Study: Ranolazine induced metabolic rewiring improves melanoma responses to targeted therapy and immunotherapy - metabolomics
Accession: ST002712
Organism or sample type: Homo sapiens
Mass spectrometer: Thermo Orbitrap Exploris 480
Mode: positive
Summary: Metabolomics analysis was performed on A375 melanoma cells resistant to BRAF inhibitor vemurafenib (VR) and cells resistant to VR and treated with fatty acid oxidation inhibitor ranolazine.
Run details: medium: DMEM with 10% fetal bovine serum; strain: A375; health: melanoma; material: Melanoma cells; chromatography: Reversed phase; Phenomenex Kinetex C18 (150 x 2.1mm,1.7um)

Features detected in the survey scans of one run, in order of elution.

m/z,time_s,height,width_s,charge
173.078,37,9.8e4,2,-
209.090,37,8.7e4,1,-
395.039,37,7.8e4,1,-
839.340,38,8.8e5,1,-
78.096,38,8.7e5,1,-
175.119,38,8.5e5,2,-
948.806,38,7.9e5,1,1
873.334,38,7.5e5,1,2
907.328,38,6.9e5,1,2
684.844,38,5.3e5,1,-
820.818,38,5.1e5,1,-
93.205,38,4.8e5,1,-
847.327,38,4.7e5,1,-
711.352,38,4.4e5,1,2
941.321,38,4.3e5,1,2
813.333,38,4.3e5,1,2
643.365,38,4.2e5,1,2
677.358,38,4.2e5,1,2
895.828,38,4.2e5,2,1
166.084,38,3.4e5,3,-
74.319,38,2.9e5,1,-
881.321,38,2.9e5,1,2
915.314,38,2.9e5,1,2
567.390,38,2.9e5,1,-
532.895,38,2.8e5,1,-
835.828,38,2.8e5,1,-
100.759,38,2.8e5,1,-
888.806,38,2.7e5,1,-
383.204,38,2.6e5,4,-
81.874,38,2.6e5,1,-
122.058,38,1.9e5,2,-
320.256,38,1.9e5,3,-
493.202,38,1.8e5,3,-
222.147,38,1.8e5,3,-
210.110,38,1.7e5,3,-
185.042,38,1.7e5,3,-
89.428,38,1.7e5,1,-
195.099,38,1.7e5,3,-
319.224,38,1.6e5,2,-
903.815,38,1.5e5,2,-
122.925,38,1.4e5,1,-
277.214,38,1.3e5,2,-
152.068,38,1.2e5,2,-
541.121,38,1.1e5,2,-
631.866,38,1.0e5,1,-
779.340,38,6.8e5,1,2
745.346,38,6.3e5,1,2
227.410,38,4.9e5,2,-
752.831,38,4.4e5,1,-
574.876,38,3.5e5,1,-
197.101,38,3.4e5,1,-
949.308,38,3.1e5,1,-
258.899,38,2.7e5,2,-
72.081,38,2.2e5,3,-
210.089,38,2.2e5,3,-
270.978,38,2.1e5,2,-
89.107,38,1.9e5,3,-
312.911,38,1.7e5,2,-
181.083,38,1.4e5,3,-
462.862,38,1.4e5,1,-
193.083,38,1.0e5,2,-
353.266,38,3.5e5,3,-
178.059,38,2.9e5,3,-
381.298,38,1.7e5,2,-
278.245,38,1.7e5,2,-
305.245,38,1.6e5,3,-
278.923,39,7.5e5,1,-
248.891,39,7.2e5,1,-
186.912,39,5.2e5,1,-
181.095,39,3.4e5,3,-
304.261,39,3.3e5,3,-
189.160,39,2.0e5,2,-
227.407,39,5.8e5,1,-
246.868,39,5.1e5,1,-
210.888,39,7.8e5,1,-
188.176,39,6.0e5,2,-
112.896,39,5.0e5,1,-
268.894,39,4.3e5,1,-
364.829,39,2.3e5,1,-
285.996,39,8.5e5,1,-
222.029,39,8.1e5,1,-
342.800,39,7.8e5,2,-
356.777,39,6.2e5,2,-
354.780,39,5.7e5,2,-
284.841,39,4.9e5,2,-
412.738,39,4.5e5,1,-
460.714,39,4.4e5,1,-
214.836,39,3.8e5,1,-
338.051,39,3.7e5,1,-
212.839,39,3.7e5,1,-
240.860,39,3.3e5,2,-
358.774,39,3.3e5,1,-
416.733,39,3.1e5,2,-
266.011,39,2.9e5,1,-
98.920,39,2.0e5,1,-
422.788,39,1.8e5,5,-
714.579,39,1.7e5,2,-
658.617,39,1.7e5,2,-
540.702,39,1.5e5,5,-
538.706,39,1.5e5,2,-
182.902,39,1.4e5,6,-
260.862,40,9.0e5,2,-
200.859,40,8.9e5,1,-
265.112,40,8.8e5,1,-
574.635,40,8.7e5,1,-
270.798,40,7.8e5,1,-
572.637,40,7.7e5,1,-
318.774,40,6.9e5,1,-
550.608,40,6.7e5,1,-
546.614,40,6.5e5,1,-
298.818,40,6.5e5,2,-
606.570,40,6.4e5,1,-
608.567,40,6.3e5,1,-
512.682,40,6.3e5,1,-
400.806,40,5.9e5,2,-
376.780,40,5.9e5,2,-
260.815,40,5.8e5,1,-
414.736,40,5.5e5,1,-
316.824,40,5.2e5,2,-
472.694,40,5.1e5,2,-
318.821,40,4.9e5,2,-
506.626,40,4.8e5,1,-
374.783,40,4.7e5,2,-
274.792,40,4.7e5,1,-
169.058,40,4.5e5,2,-
474.691,40,4.4e5,1,-
782.443,40,4.3e5,1,-
530.653,40,4.3e5,1,-
432.741,40,4.3e5,1,-
518.720,40,4.1e5,2,-
666.525,40,3.8e5,1,-
784.440,40,3.6e5,1,-
610.564,40,3.4e5,1,-
622.544,40,3.2e5,1,-
326.014,40,3.1e5,2,-
450.665,40,3.1e5,1,-
552.605,40,3.1e5,1,-
392.706,40,3.0e5,1,-
378.777,40,3.0e5,2,-
780.445,40,2.7e5,1,-
143.988,40,2.7e5,1,-
169.986,40,2.7e5,2,-
668.522,40,2.6e5,1,-
566.582,40,2.4e5,1,-
598.661,40,2.4e5,2,-
844.443,40,2.2e5,1,-
276.836,40,2.2e5,2,-
544.617,40,1.8e5,1,-
450.712,40,1.8e5,1,-
520.718,40,1.6e5,5,-
262.859,40,1.5e5,2,-
178.009,40,1.4e5,1,-
164.029,40,8.3e5,2,-
158.922,40,7.5e5,6,-
191.040,40,5.5e5,2,-
200.907,40,3.6e5,5,-
274.839,40,3.4e5,2,-
389.879,40,3.3e5,1,-
436.783,40,3.1e5,2,-
387.882,40,2.8e5,1,-
283.988,40,2.7e5,1,-
445.841,40,2.2e5,1,-
287.939,40,2.2e5,1,-
251.980,40,2.1e5,1,-
221.988,40,2.1e5,1,-
320.818,40,2.1e5,4,-
124.938,40,2.0e5,5,-
334.795,40,1.6e5,2,-
202.904,40,1.6e5,1,-
531.820,40,1.4e5,1,-
563.755,40,1.3e5,1,-
100.989,40,1.1e5,1,-
636.635,40,1.1e5,1,-
170.042,40,8.0e5,1,-
249.983,40,5.9e5,2,-
102.055,40,5.4e5,2,-
391.924,40,4.9e5,1,-
290.001,40,4.7e5,1,-
273.962,40,4.1e5,1,-
216.014,40,3.4e5,2,-
84.044,40,3.1e5,2,-
449.882,40,3.0e5,1,-
331.921,40,2.9e5,1,-
205.068,40,2.8e5,2,-
229.980,40,2.5e5,1,-
447.838,40,2.4e5,1,-
210.134,40,2.4e5,1,-
453.924,40,2.3e5,1,-
84.081,40,2.2e5,2,-
431.942,40,2.1e5,2,-
207.998,40,2.0e5,1,-
409.960,40,1.7e5,1,-
416.780,40,1.5e5,5,-
505.797,40,1.5e5,1,-
349.939,40,1.4e5,4,-
152.032,40,1.4e5,1,-
529.823,40,1.2e5,1,-
507.794,40,1.2e5,1,-
360.819,40,1.0e5,2,-
413.906,40,1.0e5,1,-
